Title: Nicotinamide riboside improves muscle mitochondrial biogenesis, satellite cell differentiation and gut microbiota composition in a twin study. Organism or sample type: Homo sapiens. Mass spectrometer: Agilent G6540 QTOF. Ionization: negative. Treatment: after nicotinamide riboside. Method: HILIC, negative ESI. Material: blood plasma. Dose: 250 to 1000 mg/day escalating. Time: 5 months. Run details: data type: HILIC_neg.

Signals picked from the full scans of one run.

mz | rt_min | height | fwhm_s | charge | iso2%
400.994 | 9.45 | 1.2e3 | 34 | - | -
506.993 | 9.45 | 9.4e2 | 21 | - | -
466.997 | 9.46 | 1.1e3 | 22 | - | -
504.998 | 9.46 | 1.0e3 | 34 | - | -
380.998 | 9.46 | 9.3e2 | 6 | - | -
468.995 | 9.48 | 1.1e3 | 18 | - | -
296.996 | 9.48 | 1.0e3 | 15 | - | -
464.997 | 9.49 | 9.7e2 | 22 | - | -
272.996 | 9.49 | 9.0e2 | 4 | - | -
370.993 | 9.50 | 1.2e3 | 17 | - | -
294.985 | 9.51 | 1.2e3 | 35 | - | -
500.992 | 9.51 | 1.1e3 | 8 | - | -
565.003 | 9.51 | 1.0e3 | 8 | - | -
472.997 | 9.53 | 1.2e3 | 6 | - | -
354.996 | 9.54 | 9.0e2 | 20 | - | -
344.989 | 9.55 | 1.0e3 | 18 | - | -
484.994 | 9.55 | 9.9e2 | 38 | - | -
414.996 | 9.55 | 9.0e2 | 31 | - | -
430.993 | 9.56 | 1.1e3 | 18 | - | -
450.997 | 9.57 | 9.5e2 | 6 | - | -
226.995 | 9.57 | 9.2e2 | 6 | - | -
424.992 | 9.57 | 9.0e2 | 34 | - | -
658.996 | 9.58 | 1.0e3 | 28 | - | -
440.995 | 9.58 | 9.8e2 | 59 | - | -
550.998 | 9.58 | 9.5e2 | 22 | - | -
585.002 | 9.59 | 9.3e2 | 3 | - | -
528.999 | 9.60 | 9.9e2 | 19 | - | -
518.998 | 9.60 | 9.7e2 | 8 | - | -
374.990 | 9.61 | 1.1e3 | 18 | - | -
356.992 | 9.61 | 1.0e3 | 10 | - | -
338.998 | 9.61 | 9.4e2 | 4 | - | -
391.002 | 9.62 | 9.7e2 | 8 | - | -
564.998 | 9.63 | 9.8e2 | 7 | - | -
554.998 | 9.63 | 9.7e2 | 23 | - | -
341.000 | 9.64 | 1.2e3 | 17 | - | -
406.995 | 9.64 | 9.0e2 | 29 | - | -
426.990 | 9.66 | 9.7e2 | 24 | - | -
470.995 | 9.68 | 9.8e2 | 42 | - | -
490.996 | 9.68 | 9.7e2 | 25 | - | -
476.990 | 9.68 | 9.3e2 | 28 | - | -
342.986 | 9.68 | 9.3e2 | 9 | - | -
502.994 | 9.69 | 9.4e2 | 32 | - | -
518.994 | 9.69 | 9.1e2 | 3 | - | -
520.995 | 9.69 | 8.9e2 | 17 | - | -
400.992 | 9.71 | 1.1e3 | 21 | - | -
352.992 | 9.72 | 9.9e2 | 8 | - | -
630.998 | 9.72 | 9.6e2 | 59 | - | -
368.994 | 9.72 | 8.9e2 | 13 | - | -
318.983 | 9.73 | 1.1e3 | 6 | - | -
259.001 | 9.74 | 1.1e3 | 10 | - | -
338.993 | 9.75 | 1.1e3 | 28 | - | -
530.995 | 9.75 | 9.5e2 | 5 | - | -
336.993 | 9.75 | 9.4e2 | 9 | - | -
486.995 | 9.76 | 1.2e3 | 35 | - | -
422.997 | 9.76 | 9.7e2 | 12 | - | -
384.997 | 9.76 | 9.5e2 | 7 | - | -
525.001 | 9.76 | 9.4e2 | 7 | - | -
438.995 | 9.76 | 9.0e2 | 5 | - | -
354.990 | 9.77 | 1.0e3 | 9 | - | -
482.998 | 9.77 | 9.2e2 | 34 | - | -
276.995 | 9.78 | 1.2e3 | 8 | - | -
376.991 | 9.78 | 1.1e3 | 12 | - | -
296.996 | 9.78 | 9.6e2 | 8 | - | -
600.999 | 9.78 | 9.2e2 | 23 | - | -
374.993 | 9.79 | 9.7e2 | 6 | - | -
598.997 | 9.80 | 9.1e2 | 30 | - | -
470.994 | 9.81 | 9.9e2 | 20 | - | -
324.997 | 9.83 | 1.1e3 | 4 | - | -
480.992 | 9.84 | 9.5e2 | 8 | - | -
616.992 | 9.85 | 1.1e3 | 5 | - | -
362.995 | 9.85 | 9.5e2 | 18 | - | -
368.994 | 9.85 | 9.3e2 | 9 | - | -
532.996 | 9.86 | 1.0e3 | 12 | - | -
516.997 | 9.87 | 1.0e3 | 69 | - | -
344.991 | 9.87 | 9.4e2 | 7 | - | -
612.997 | 9.87 | 9.0e2 | 20 | - | -
308.997 | 9.88 | 1.0e3 | 7 | - | -
434.997 | 9.88 | 9.7e2 | 26 | - | -
340.995 | 9.89 | 9.2e2 | 7 | - | -
396.993 | 9.90 | 9.8e2 | 24 | - | -
362.987 | 9.90 | 9.0e2 | 4 | - | -
665.002 | 9.91 | 9.0e2 | 15 | - | -
408.993 | 9.92 | 1.1e3 | 44 | - | -
450.993 | 9.92 | 1.0e3 | 31 | - | -
514.992 | 9.93 | 9.3e2 | 11 | - | -
226.993 | 9.94 | 1.3e3 | 28 | - | -
605.000 | 9.94 | 9.4e2 | 28 | - | -
552.996 | 9.94 | 9.1e2 | 25 | - | -
423.003 | 9.96 | 9.5e2 | 4 | - | -
472.998 | 9.97 | 1.0e3 | 8 | - | -
795.005 | 9.97 | 9.1e2 | 4 | - | -
518.996 | 9.98 | 1.1e3 | 4 | - | -
488.996 | 9.98 | 8.9e2 | 20 | - | -
500.988 | 9.99 | 9.2e2 | 7 | - | -
386.988 | 10.00 | 9.6e2 | 12 | - | -
498.999 | 10.00 | 9.6e2 | 19 | - | -
350.993 | 10.02 | 1.1e3 | 34 | - | -
400.998 | 10.02 | 9.2e2 | 6 | - | -
298.997 | 10.02 | 9.1e2 | 10 | - | -
554.997 | 10.03 | 9.1e2 | 15 | - | -
390.994 | 10.03 | 8.9e2 | 12 | - | -
458.990 | 10.04 | 9.3e2 | 6 | - | -
318.984 | 10.05 | 1.1e3 | 9 | - | -
308.996 | 10.05 | 9.4e2 | 5 | - | -
422.998 | 10.05 | 9.3e2 | 6 | - | -
306.997 | 10.06 | 1.0e3 | 37 | - | -
390.998 | 10.08 | 1.2e3 | 23 | - | -
332.997 | 10.08 | 1.1e3 | 4 | - | -
324.992 | 10.08 | 9.6e2 | 14 | - | -
490.992 | 10.09 | 9.6e2 | 21 | - | -
366.992 | 10.09 | 9.5e2 | 5 | - | -
566.998 | 10.10 | 1.0e3 | 23 | - | -
434.997 | 10.11 | 9.8e2 | 15 | - | -
501.001 | 10.13 | 1.2e3 | 15 | - | -
568.999 | 10.13 | 9.7e2 | 11 | - | -
368.990 | 10.13 | 9.5e2 | 21 | - | -
679.001 | 10.14 | 9.6e2 | 20 | - | -
580.997 | 10.14 | 9.4e2 | 21 | - | -
606.998 | 10.14 | 9.2e2 | 10 | - | -
256.987 | 10.15 | 1.1e3 | 20 | - | -
338.995 | 10.15 | 9.6e2 | 22 | - | -
471.002 | 10.16 | 1.0e3 | 6 | - | -
456.994 | 10.16 | 9.6e2 | 18 | - | -
434.991 | 10.17 | 1.1e3 | 5 | - | -
544.999 | 10.17 | 9.2e2 | 7 | - | -
454.998 | 10.17 | 9.1e2 | 10 | - | -
707.000 | 10.17 | 8.9e2 | 35 | - | -
346.997 | 10.18 | 9.0e2 | 5 | - | -
514.993 | 10.19 | 9.0e2 | 11 | - | -
322.995 | 10.21 | 1.0e3 | 3 | - | -
274.995 | 10.21 | 8.9e2 | 7 | - | -
452.996 | 10.24 | 1.1e3 | 42 | - | -
488.994 | 10.24 | 1.0e3 | 12 | - | -
570.991 | 10.25 | 1.0e3 | 7 | - | -
250.994 | 10.25 | 8.9e2 | 7 | - | -
470.997 | 10.26 | 9.8e2 | 26 | - | -
302.991 | 10.26 | 9.1e2 | 9 | - | -
276.993 | 10.27 | 1.4e3 | 20 | - | -
314.990 | 10.27 | 1.0e3 | 35 | - | -
504.995 | 10.27 | 1.0e3 | 37 | - | -
538.999 | 10.27 | 1.0e3 | 56 | - | -
448.990 | 10.27 | 8.9e2 | 6 | - | -
338.990 | 10.28 | 1.0e3 | 12 | - | -
226.995 | 10.28 | 1.0e3 | 20 | - | -
468.995 | 10.28 | 9.6e2 | 33 | - | -
597.000 | 10.29 | 1.0e3 | 34 | - | -
420.994 | 10.30 | 9.3e2 | 10 | - | -
388.996 | 10.30 | 9.1e2 | 12 | - | -
400.994 | 10.31 | 9.4e2 | 14 | - | -
336.990 | 10.31 | 9.3e2 | 28 | - | -
374.992 | 10.32 | 1.3e3 | 32 | - | -
526.996 | 10.32 | 9.6e2 | 15 | - | -
452.999 | 10.32 | 9.4e2 | 7 | - | -
318.989 | 10.33 | 1.1e3 | 20 | - | -
626.996 | 10.33 | 9.3e2 | 11 | - | -
418.995 | 10.34 | 1.2e3 | 36 | - | -
180.988 | 10.34 | 1.1e3 | 23 | - | -
502.997 | 10.36 | 9.4e2 | 21 | - | -
316.993 | 10.36 | 8.9e2 | 12 | - | -
458.989 | 10.37 | 1.0e3 | 9 | - | -
394.990 | 10.37 | 9.4e2 | 12 | - | -
376.989 | 10.38 | 1.2e3 | 29 | - | -
614.998 | 10.38 | 1.0e3 | 18 | - | -
631.003 | 10.38 | 9.1e2 | 35 | - | -
230.987 | 10.40 | 1.2e3 | 8 | - | -
404.999 | 10.40 | 9.0e2 | 14 | - | -
438.999 | 10.41 | 9.5e2 | 15 | - | -
532.998 | 10.42 | 1.0e3 | 7 | - | -
452.995 | 10.42 | 9.5e2 | 12 | - | -
606.995 | 10.42 | 9.3e2 | 10 | - | -
350.991 | 10.43 | 1.0e3 | 4 | - | -
456.999 | 10.43 | 9.9e2 | 8 | - | -
733.006 | 10.43 | 9.7e2 | 4 | - | -
436.996 | 10.43 | 9.0e2 | 13 | - | -
537.001 | 10.44 | 9.8e2 | 12 | - | -
432.998 | 10.44 | 9.3e2 | 37 | - | -
520.994 | 10.45 | 9.5e2 | 21 | - | -
669.003 | 10.45 | 9.1e2 | 19 | - | -
226.994 | 10.46 | 1.1e3 | 13 | - | -
338.996 | 10.46 | 9.9e2 | 11 | - | -
544.995 | 10.46 | 9.6e2 | 13 | - | -
548.999 | 10.47 | 9.7e2 | 20 | - | -
585.000 | 10.47 | 9.0e2 | 12 | - | -
486.998 | 10.48 | 9.9e2 | 17 | - | -
612.999 | 10.49 | 9.1e2 | 35 | - | -
402.995 | 10.50 | 1.0e3 | 4 | - | -
450.990 | 10.51 | 1.0e3 | 14 | - | -
611.004 | 10.51 | 9.3e2 | 10 | - | -
102.976 | 10.52 | 1.4e3 | 15 | - | -
374.986 | 10.53 | 9.2e2 | 8 | - | -
453.001 | 10.55 | 1.1e3 | 6 | - | -
306.998 | 10.55 | 1.1e3 | 6 | - | -
400.988 | 10.56 | 1.3e3 | 10 | - | -
604.994 | 10.56 | 1.0e3 | 12 | - | -
408.992 | 10.57 | 1.2e3 | 37 | - | -
518.987 | 10.57 | 9.1e2 | 5 | - | -
218.989 | 10.58 | 1.3e3 | 9 | - | -
344.983 | 10.58 | 1.1e3 | 17 | - | -
666.999 | 10.58 | 9.9e2 | 8 | - | -
647.003 | 10.58 | 9.3e2 | 16 | - | -
